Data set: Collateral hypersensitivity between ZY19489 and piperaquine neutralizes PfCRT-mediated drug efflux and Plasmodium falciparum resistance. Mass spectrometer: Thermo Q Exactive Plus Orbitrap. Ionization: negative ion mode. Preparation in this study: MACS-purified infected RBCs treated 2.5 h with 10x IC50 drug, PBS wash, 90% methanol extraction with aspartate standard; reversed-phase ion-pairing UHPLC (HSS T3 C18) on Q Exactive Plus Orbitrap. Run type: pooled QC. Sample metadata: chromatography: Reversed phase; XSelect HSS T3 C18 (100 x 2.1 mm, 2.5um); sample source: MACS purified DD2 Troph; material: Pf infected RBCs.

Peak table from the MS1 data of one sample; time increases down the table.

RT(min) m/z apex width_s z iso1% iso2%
21.48 346.240 1.1e5 15 - - -
21.48 381.313 7.0e4 11 - - -
21.48 472.340 6.7e4 8 - - -
21.49 378.249 4.6e5 5 1 15 -
21.49 334.241 2.5e5 5 - - -
21.49 377.252 2.3e5 5 - - -
21.49 478.319 8.7e4 11 - - -
21.50 258.208 1.1e5 6 - - -
21.50 471.418 1.0e5 20 - - -
21.50 402.287 7.1e4 7 - - -
21.51 361.251 4.0e5 6 1 22 -
21.51 427.355 1.6e5 9 - - -
21.51 382.261 1.6e5 7 - - -
21.51 653.303 1.1e5 5 1 39 -
21.51 367.217 9.9e4 5 - - -
21.51 461.317 9.5e4 7 - - -
21.51 401.259 8.0e4 5 - - -
21.51 463.331 7.5e4 9 - - -
21.52 483.345 6.3e5 7 1 27 -
21.52 267.233 8.1e4 12 - - -
21.53 485.360 3.4e5 16 1 25 -
21.54 355.298 4.5e5 7 1 23 -
21.54 453.335 3.6e5 7 1 28 -
21.54 299.235 1.7e5 7 - - -
21.54 391.275 1.6e5 8 - - -
21.55 297.244 6.5e5 6 1 20 -
21.55 376.263 4.2e5 5 1 20 30
21.55 386.292 4.0e5 6 1 21 -
21.55 402.266 1.5e5 10 1 31 -
21.56 433.309 6.2e5 5 1 23 -
21.56 443.386 6.0e5 7 1 25 -
21.56 438.324 9.0e4 9 - - -
21.56 610.591 8.1e4 11 - - -
21.56 476.321 7.2e4 5 - - -
21.56 458.269 7.0e4 6 - - -
21.57 455.314 3.0e5 6 1 24 -
21.57 477.317 1.2e5 5 - - -
21.57 469.285 1.0e5 7 1 30 -
21.57 412.392 9.4e4 12 - - -
21.58 392.246 1.4e5 7 1 29 -
21.59 406.261 6.7e5 6 1 24 -
21.59 399.360 3.4e5 5 1 26 -
21.59 510.428 1.2e5 6 - - -
21.59 533.433 7.6e4 7 - - -
21.60 391.254 1.9e5 8 1 23 -
21.60 403.297 1.4e5 7 1 26 -
21.61 368.282 1.5e5 21 - - -
21.62 632.174 6.5e5 7 1 38 60
21.62 393.313 3.3e5 10 1 25 -
21.62 644.195 1.9e5 7 1 41 -
21.62 650.140 1.5e5 9 1 46 32
21.62 660.169 1.5e5 8 1 38 -
21.62 339.302 9.9e4 10 - - -
21.62 411.243 7.2e4 5 - - -
21.63 471.381 5.2e5 10 1 29 -
21.63 306.208 4.5e5 6 1 20 -
21.63 269.213 3.8e5 5 1 18 -
21.63 672.190 2.2e5 8 1 44 -
21.63 790.128 1.9e5 8 1 41 -
21.63 511.376 1.2e5 11 1 27 -
21.63 668.172 9.9e4 8 1 40 -
21.64 474.264 1.0e5 7 - - -
21.64 417.221 7.7e4 5 - - -
21.64 313.250 7.6e4 5 - - -
21.66 371.329 1.8e5 10 1 23 -
21.66 472.413 1.2e5 12 1 31 -
21.66 361.272 9.8e4 5 - - -
21.66 477.371 8.3e4 10 - - -
21.67 299.260 4.1e5 8 1 20 -
21.67 431.314 3.8e5 5 1 22 -
21.67 407.270 1.4e5 5 - - -
21.67 499.340 1.2e5 10 - - -
21.67 512.408 1.0e5 19 - - -
21.67 416.303 9.9e4 7 - - -
21.67 372.313 7.6e4 7 - - -
21.67 417.298 7.1e4 5 - - -
21.67 489.279 7.0e4 4 - - -
21.68 403.275 1.4e5 7 - - -
21.68 401.259 7.0e4 5 - - -
21.69 345.277 7.1e4 7 - - -
21.70 425.340 5.0e5 11 1 26 -
21.70 519.400 3.9e5 8 1 27 -
21.70 404.306 2.8e5 6 - - -
21.70 518.404 2.0e5 8 - - -
21.70 471.345 1.3e5 12 - - -
21.70 406.303 8.0e4 5 - - -
21.70 431.324 7.6e4 5 - - -
21.70 377.252 7.5e4 6 - - -
21.71 304.229 3.8e5 5 1 18 -
21.71 474.397 3.7e5 8 - - -
21.71 517.440 2.0e5 9 1 31 -
21.71 334.241 1.6e5 5 - - -
21.71 378.249 1.4e5 5 - - -
21.71 487.357 1.1e5 9 - - -
21.72 307.195 8.8e4 6 - - -
21.73 457.358 7.0e4 7 - - -
21.74 495.379 2.9e5 9 1 24 -
21.74 467.386 1.1e5 12 1 30 -
21.75 443.386 4.0e5 9 1 25 -
21.75 397.381 3.3e5 9 1 28 -
21.75 395.365 2.4e5 7 1 28 -
21.75 445.321 1.8e5 12 1 25 22
21.76 526.460 6.4e5 12 1 33 -
21.76 460.377 2.8e5 8 1 26 -
21.76 373.264 1.7e5 9 - - -
21.76 792.722 1.1e5 5 1 46 -
21.77 412.319 1.0e5 5 - - -
21.78 528.475 3.1e5 7 1 32 -
21.78 378.339 1.7e5 7 1 27 -
21.78 416.313 1.3e5 6 1 25 -
21.78 495.345 1.2e5 10 1 28 -
21.79 424.344 4.7e5 7 1 26 -
21.79 337.206 4.4e5 5 1 18 -
21.79 414.316 3.9e5 7 - - -
21.79 466.391 9.7e4 7 1 32 -
21.80 531.456 2.1e5 8 1 30 -
21.80 466.318 1.3e5 7 - - -
21.80 429.370 1.2e5 16 - - -
21.80 330.266 8.7e4 7 - - -
21.81 332.224 1.4e5 8 - - -
21.83 469.402 1.8e5 14 1 22 70
21.83 448.308 9.6e4 12 - - -
21.84 468.334 6.9e4 7 - - -
21.85 401.303 4.3e5 8 1 20 -
21.85 418.293 1.7e5 5 - - -
21.85 540.439 1.0e5 15 1 30 -
21.86 307.195 4.6e5 5 1 17 -
21.86 470.397 4.1e5 7 1 30 -
21.86 337.287 1.5e5 7 - - -
21.86 349.251 1.1e5 6 - - -
21.86 597.306 1.0e5 5 - - -
21.86 443.350 8.7e4 18 - - -
21.86 409.272 7.8e4 7 - - -
21.86 510.417 6.9e4 7 - - -
21.87 473.397 1.6e5 9 - - -
21.87 449.352 7.5e4 14 - - -
21.88 339.201 6.5e5 8 1 21 -
21.88 417.334 1.9e5 8 1 24 -
21.88 554.455 1.4e5 6 1 31 -
21.88 481.366 1.1e5 8 - - -
21.88 334.240 1.0e5 9 - - -
21.88 344.281 9.7e4 7 - - -
21.88 459.324 7.6e4 12 - - -
21.88 290.213 6.9e4 5 - - -
21.89 346.241 4.6e5 5 1 16 -
21.89 357.313 2.5e5 8 1 20 -
21.89 366.227 1.4e5 5 - - -
21.89 389.252 1.3e5 5 - - -
21.89 345.245 9.0e4 5 - - -
21.89 313.239 8.3e4 21 - - -
21.89 552.402 7.6e4 15 - - -
21.90 390.249 2.6e5 5 1 18 -
21.90 425.376 6.8e4 14 - - -
21.91 271.228 3.9e5 6 1 17 -
21.91 454.355 2.4e5 10 1 30 -
21.91 403.319 1.5e5 22 1 21 -
21.91 314.271 1.2e5 9 - - -
21.91 394.333 8.0e4 11 - - -
21.92 420.277 2.3e5 8 1 29 -
21.92 653.303 1.9e5 5 1 42 -
21.94 459.337 1.4e5 5 1 32 30
21.95 532.419 4.6e5 6 - - -
21.95 286.239 4.3e5 6 1 16 -
21.95 523.379 3.3e5 6 1 29 -
21.95 759.667 1.8e5 6 1 44 -
21.95 561.407 1.1e5 5 1 33 -
21.95 485.350 1.0e5 6 1 39 -
21.95 560.411 9.7e4 5 - - -
21.95 487.263 9.0e4 5 - - -
21.95 604.418 7.7e4 5 - - -
21.95 531.423 6.8e4 5 - - -
21.95 547.431 6.7e4 6 - - -
21.96 855.790 4.0e5 5 1 51 17
21.96 877.772 1.9e5 5 1 56 -
21.96 493.400 1.6e5 8 1 24 -
21.96 503.424 8.4e4 7 - - -
21.96 605.414 8.3e4 6 - - -
21.96 625.338 8.3e4 6 - - -
21.97 883.821 8.1e4 5 1 59 -
21.98 449.339 1.6e5 6 1 30 -
21.98 416.284 1.1e5 10 - - -
21.99 326.271 1.8e5 8 1 24 -
21.99 373.272 1.4e5 7 - - -
21.99 516.444 1.2e5 11 - - -
21.99 441.407 1.1e5 6 1 38 -
21.99 460.290 7.9e4 9 - - -
21.99 510.428 7.4e4 8 - - -
21.99 757.669 7.1e4 6 1 59 -
22.00 485.433 1.7e5 25 1 29 -
22.00 408.277 1.5e5 7 1 26 -
22.00 442.366 1.5e5 7 - - -
22.00 364.287 1.3e5 9 - - -
22.00 561.447 1.3e5 11 - - -
22.00 427.409 1.1e5 6 - - -
22.02 339.302 2.6e5 7 1 20 -
22.02 453.407 8.1e4 7 - - -
22.03 517.440 4.8e5 10 1 30 -
22.03 338.271 2.5e5 7 1 22 -
22.03 381.233 2.3e5 5 - - -
22.03 266.213 2.0e5 7 1 17 -
22.03 492.407 2.0e5 13 1 28 -
22.03 537.426 1.3e5 12 - - -
22.04 297.244 1.9e5 7 1 22 -
22.04 425.267 7.7e4 5 - - -
22.05 324.255 1.3e5 6 - - -
22.05 379.298 1.0e5 6 - - -
22.05 478.318 9.9e4 5 1 28 -
22.05 452.339 8.3e4 24 - - -
22.05 378.249 6.9e4 5 - - -
22.06 272.224 5.3e5 5 1 16 -
22.06 458.405 3.6e5 8 1 13 -
22.06 527.444 1.1e5 14 1 29 -
22.06 500.371 9.6e4 11 - - -
22.07 433.357 2.5e5 8 1 26 34
22.07 397.381 1.3e5 7 1 28 -
22.07 507.345 9.7e4 7 1 33 -
22.07 460.377 9.7e4 7 - - -
22.08 499.340 8.3e4 7 - - -
22.09 339.291 1.3e5 6 - - -
22.10 483.345 4.1e5 7 1 25 -
22.10 474.397 3.7e5 5 - - -
22.10 518.404 1.5e5 6 - - -
22.10 509.363 1.3e5 7 1 26 -
22.11 495.379 4.2e5 7 1 25 -
22.11 519.400 3.1e5 6 1 24 -
22.11 428.314 2.0e5 7 1 20 -
22.12 304.229 6.1e5 6 1 20 -
22.13 425.340 4.9e5 9 1 26 -
22.13 597.306 2.6e5 5 1 33 -
22.13 459.337 1.3e5 6 1 33 28
22.13 487.357 1.0e5 8 1 32 -
22.13 395.365 9.1e4 9 - - -
22.13 416.303 7.3e4 7 - - -
22.14 578.492 7.1e4 19 - - -
22.16 431.342 1.5e5 9 1 25 29
22.16 359.293 1.3e5 21 - - -
22.17 456.390 2.4e5 21 - - -
22.17 596.575 1.6e5 8 1 36 -
22.17 425.259 1.3e5 6 - - -
22.17 393.350 8.1e4 28 - - -
22.18 470.398 2.0e5 8 1 28 -
22.20 522.285 1.1e5 6 1 23 -
22.20 447.362 8.0e4 6 - - -
22.21 427.319 1.4e5 15 1 23 -
22.21 299.260 7.4e4 7 - - -
22.22 528.476 1.8e5 12 1 32 -
22.22 412.308 8.1e4 16 - - -
22.23 337.237 2.5e5 9 1 21 -
22.23 418.327 1.7e5 12 - - -
22.23 316.255 1.3e5 9 - - -
22.24 317.251 5.3e5 9 1 18 -
22.25 382.298 3.9e5 7 1 22 -
22.25 297.244 1.7e5 7 1 19 -
22.25 361.259 1.1e5 9 - - -
22.25 408.313 1.1e5 7 1 26 -
22.25 427.356 9.5e4 12 - - -
22.27 481.402 2.6e5 8 1 30 -
22.27 469.285 6.7e4 6 - - -
22.28 346.240 1.6e5 6 1 26 -
22.28 423.386 6.9e4 12 - - -
22.29 469.402 4.0e5 6 1 27 -
22.29 521.397 1.8e5 7 1 32 -
22.30 501.356 1.4e5 6 1 25 -
22.30 434.293 6.9e4 9 - - -
22.32 415.355 1.6e5 15 1 27 -
22.32 406.345 8.0e4 11 - - -
22.33 455.351 3.0e5 8 1 27 -
22.33 476.280 9.4e4 7 - - -
22.33 500.324 8.8e4 7 1 30 -
22.34 485.361 4.3e5 7 1 28 5
22.34 478.392 1.8e5 7 1 29 -
22.36 492.407 4.1e5 7 1 33 -
22.36 351.222 2.3e5 5 1 20 -
22.38 338.271 2.4e5 6 1 21 -
22.41 498.356 1.4e5 7 1 26 -
22.41 299.260 8.0e4 7 - - -
22.44 321.211 4.4e5 5 - - -
22.44 877.772 2.6e5 5 1 59 18
22.44 625.338 1.2e5 6 1 31 -
22.45 855.790 4.6e5 4 1 50 -
22.45 491.415 2.1e5 6 - - -
22.45 759.667 1.3e5 6 1 49 -
22.45 561.407 1.2e5 5 - - -
22.45 560.411 1.1e5 5 - - -
22.46 783.696 1.1e5 4 - - -
